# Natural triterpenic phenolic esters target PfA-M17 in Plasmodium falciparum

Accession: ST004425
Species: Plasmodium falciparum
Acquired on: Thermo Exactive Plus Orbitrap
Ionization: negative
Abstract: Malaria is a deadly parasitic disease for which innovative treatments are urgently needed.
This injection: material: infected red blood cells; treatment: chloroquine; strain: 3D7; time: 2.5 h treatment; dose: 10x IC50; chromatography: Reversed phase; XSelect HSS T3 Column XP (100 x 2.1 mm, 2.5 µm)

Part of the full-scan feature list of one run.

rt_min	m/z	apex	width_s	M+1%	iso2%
0.05	174.956	1.2e6	52	-	-
0.06	116.928	7.2e5	3	-	-
0.08	96.969	5.2e5	4	-	-
0.09	287.888	5.6e5	52	-	-
0.12	96.969	5.4e5	12	-	-
0.14	418.830	6.3e5	51	6	-
0.14	299.004	4.9e5	26	-	-
0.14	234.974	4.3e5	51	7	38
0.14	160.934	3.4e5	50	-	-
0.18	116.928	8.4e5	3	-	-
0.21	270.170	4.1e5	19	-	-
0.42	155.001	8.3e5	33	-	-
0.42	96.969	5.1e5	5	-	-
0.54	96.969	4.5e5	4	-	-
0.57	116.928	1.1e6	3	-	-
0.66	116.928	1.1e6	4	-	-
0.68	116.928	1.1e6	9	-	-
0.68	155.001	8.7e5	9	-	-
0.68	96.969	5.0e5	7	-	-
0.72	155.001	8.4e5	4	3	-
0.72	96.969	4.9e5	6	-	-
0.79	96.969	4.9e5	5	-	-
0.84	232.974	4.7e5	52	-	-
0.85	116.928	1.2e6	4	-	-
0.85	249.977	3.2e5	50	-	-
0.87	201.024	3.3e6	4	6	15
0.87	202.025	3.9e5	4	18	8
0.88	156.990	3.7e5	52	-	-
0.89	299.004	1.0e6	5	8	1
0.89	142.019	9.2e5	2	-	-
0.89	283.027	8.1e5	4	6	13
0.90	381.007	5.1e5	4	11	-
0.90	143.020	3.9e5	2	-	-
0.91	365.029	4.4e5	4	11	16
0.91	447.032	3.8e5	3	16	15
0.92	143.020	8.1e5	3	-	-
0.94	169.047	8.4e5	8	-	-
0.95	223.012	3.6e5	4	-	-
0.95	116.928	5.3e5	2	-	-
0.98	223.013	5.2e5	9	-	-
